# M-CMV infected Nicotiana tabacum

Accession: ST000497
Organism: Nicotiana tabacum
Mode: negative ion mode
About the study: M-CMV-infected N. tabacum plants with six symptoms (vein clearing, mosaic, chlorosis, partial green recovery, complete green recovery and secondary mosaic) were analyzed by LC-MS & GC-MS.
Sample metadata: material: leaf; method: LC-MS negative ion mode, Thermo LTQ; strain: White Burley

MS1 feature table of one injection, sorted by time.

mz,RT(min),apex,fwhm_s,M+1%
245.0,3.44,3.3e3,3,-
243.0,3.44,3.0e3,3,-
263.2,3.44,2.3e3,3,-
554.2,3.44,6.5e2,4,-
504.1,3.44,6.3e2,6,-
619.0,3.44,6.0e2,5,-
569.3,3.45,7.4e2,4,-
532.3,3.45,6.7e2,3,-
710.3,3.45,6.4e2,4,-
786.2,3.45,6.2e2,5,-
630.7,3.45,6.1e2,3,-
454.1,3.46,3.5e3,3,-
343.2,3.46,2.3e3,6,-
410.4,3.46,1.5e3,4,-
550.5,3.46,9.1e2,3,-
709.5,3.46,7.9e2,4,-
326.3,3.46,6.8e2,11,-
551.5,3.46,6.6e2,6,-
221.0,3.46,3.4e3,2,-
518.1,3.46,2.6e3,2,-
477.1,3.46,1.8e3,3,-
457.1,3.46,1.6e3,3,-
814.3,3.46,1.3e3,3,27
453.4,3.46,1.3e3,3,-
331.1,3.46,1.2e3,3,-
369.2,3.46,1.1e3,3,-
709.3,3.46,9.2e2,6,66
429.3,3.46,7.6e2,9,-
540.1,3.46,7.0e2,3,-
404.2,3.46,6.7e2,5,-
852.6,3.46,6.0e2,7,-
307.2,3.46,5.6e2,8,-
597.1,3.46,5.5e2,5,-
615.5,3.46,5.4e2,4,-
479.0,3.46,5.1e2,5,-
493.2,3.46,5.0e2,4,-
954.2,3.47,1.6e3,2,39
252.0,3.47,1.4e3,4,-
254.2,3.47,1.3e3,5,-
402.1,3.47,1.0e3,3,-
513.3,3.47,9.0e2,4,-
389.2,3.47,7.7e2,5,-
775.4,3.47,7.7e2,3,-
736.4,3.47,5.9e2,3,-
142.2,3.48,4.0e3,3,-
419.3,3.48,1.7e3,2,20
417.3,3.48,1.2e3,3,-
315.1,3.48,1.1e3,7,-
803.4,3.48,7.5e2,2,-
447.3,3.48,7.0e2,4,-
462.8,3.48,5.8e2,4,-
403.0,3.48,5.1e2,6,-
141.1,3.49,1.4e3,150,-
266.5,3.49,5.8e2,4,-
231.1,3.50,1.2e3,39,-
525.3,3.50,9.5e2,3,43
355.1,3.50,8.2e2,3,-
853.0,3.50,5.5e2,4,-
400.3,3.50,5.0e2,4,-
425.3,3.50,4.9e2,6,-
601.0,3.51,2.2e3,3,38
364.3,3.51,8.4e2,3,-
381.2,3.51,7.0e2,3,-
314.2,3.51,6.6e2,6,-
670.2,3.51,5.1e2,3,-
585.0,3.52,7.5e2,10,-
311.2,3.52,6.2e2,19,-
335.1,3.52,4.9e2,9,-
549.3,3.52,2.3e3,3,-
684.3,3.52,1.9e3,2,44
505.5,3.52,9.4e2,4,46
612.1,3.52,8.7e2,4,-
625.1,3.52,6.8e2,3,-
613.1,3.52,6.1e2,2,-
327.5,3.52,5.6e2,7,-
458.2,3.52,4.9e2,14,-
647.1,3.53,3.2e3,3,30
442.4,3.53,1.7e3,3,-
154.1,3.53,1.7e3,3,-
456.7,3.53,1.1e3,2,-
371.2,3.53,1.1e3,5,-
486.4,3.53,1.0e3,3,43
330.2,3.53,7.4e2,4,-
586.1,3.53,5.8e2,5,-
372.2,3.53,5.5e2,3,-
380.3,3.53,5.1e2,4,-
321.1,3.53,4.9e2,2,-
299.2,3.54,3.9e3,2,25
449.3,3.54,1.7e3,2,-
217.1,3.54,9.6e2,5,-
706.3,3.54,4.8e2,14,-
884.4,3.55,1.3e3,3,-
328.3,3.55,1.0e3,3,-
692.4,3.55,9.7e2,3,50
587.2,3.55,6.0e2,11,-
176.2,3.55,5.7e2,11,-
557.1,3.55,5.2e2,8,-
263.2,3.56,1.7e3,3,-
220.4,3.56,1.7e3,3,-
334.3,3.56,1.3e3,3,-
195.1,3.56,1.1e3,4,-
837.6,3.56,6.7e2,4,-
515.4,3.56,5.8e2,17,-
623.5,3.56,5.8e2,4,-
595.3,3.56,4.8e2,8,-
144.2,3.57,2.4e3,28,-
241.1,3.57,2.0e3,5,-
369.2,3.57,1.1e3,4,-
370.2,3.57,5.5e2,6,-
573.3,3.57,7.5e2,4,-
625.6,3.57,6.3e2,5,-
584.6,3.57,5.9e2,4,-
730.6,3.57,5.8e2,7,-
390.5,3.57,5.0e2,5,-
169.1,3.58,2.0e3,3,-
189.1,3.58,1.8e3,3,-
341.2,3.58,1.6e3,3,-
507.4,3.58,1.3e3,3,36
236.3,3.58,9.1e2,6,-
518.7,3.58,9.0e2,7,-
286.1,3.58,8.1e2,3,-
522.4,3.58,6.9e2,2,-
733.2,3.58,5.2e2,4,-
551.4,3.58,5.1e2,9,-
490.5,3.59,2.7e3,4,35
905.1,3.59,9.2e2,3,-
386.9,3.59,5.1e2,2,-
937.5,3.59,4.8e2,4,-
239.1,3.60,3.1e3,3,27
299.3,3.60,2.5e3,2,-
519.1,3.60,1.6e3,2,-
298.4,3.60,6.7e2,3,-
608.4,3.60,5.0e2,5,-
418.6,3.60,4.9e2,7,-
535.3,3.61,3.6e3,3,33
835.4,3.61,2.0e3,3,59
983.3,3.61,1.6e3,7,-
652.1,3.61,1.3e3,2,52
334.6,3.61,7.2e2,4,-
598.1,3.61,6.1e2,6,-
572.5,3.61,5.5e2,4,-
373.3,3.62,1.6e3,4,25
224.2,3.62,6.9e2,9,-
258.4,3.62,6.3e2,3,-
399.3,3.62,1.0e3,4,-
272.4,3.62,8.5e2,8,-
364.3,3.62,7.9e2,3,-
534.5,3.62,6.7e2,5,-
566.4,3.62,5.6e2,2,43
386.4,3.62,5.1e2,4,-
206.3,3.63,1.6e3,2,-
514.4,3.63,6.0e2,19,-
228.1,3.64,3.8e3,2,-
315.1,3.64,1.3e3,4,-
541.0,3.64,1.0e3,1,-
331.2,3.64,9.9e2,4,-
108.2,3.64,9.1e2,8,-
494.2,3.64,7.7e2,3,-
579.2,3.64,7.5e2,5,-
391.2,3.64,7.4e2,5,37
520.2,3.64,7.3e2,7,-
521.3,3.64,7.2e2,6,-
600.3,3.64,6.3e2,9,-
540.0,3.64,5.6e2,1,-
851.2,3.64,5.6e2,10,-
429.1,3.64,5.0e2,5,-
469.3,3.64,4.8e2,11,-
215.1,3.65,2.0e3,3,-
393.2,3.65,2.0e3,2,26
601.0,3.65,1.3e3,3,39
314.3,3.65,1.2e3,6,-
379.3,3.65,9.7e2,7,-
479.0,3.65,7.8e2,12,-
267.0,3.65,7.6e2,22,-
492.6,3.65,6.1e2,6,-
881.2,3.65,6.1e2,4,-
867.4,3.65,6.0e2,4,-
443.3,3.65,5.5e2,11,-
417.1,3.65,4.9e2,3,-
493.3,3.65,4.9e2,8,-
607.3,3.65,4.8e2,9,-
843.2,3.66,1.9e3,2,51
461.3,3.66,1.3e3,3,47
261.1,3.66,9.9e2,3,-
984.3,3.66,9.9e2,6,-
857.6,3.66,5.1e2,5,-
865.6,3.66,5.0e2,7,79
785.3,3.67,8.8e2,3,-
895.3,3.67,8.4e2,4,58
742.2,3.67,6.0e2,9,-
853.7,3.67,5.8e2,4,-
859.3,3.67,5.7e2,8,-
627.7,3.67,5.0e2,4,-
705.5,3.67,5.0e2,12,-
864.5,3.67,4.9e2,6,-
483.3,3.67,7.2e2,5,-
247.1,3.67,7.0e2,10,-
275.0,3.67,6.5e2,6,-
883.9,3.67,5.5e2,5,-
457.3,3.67,5.2e2,3,-
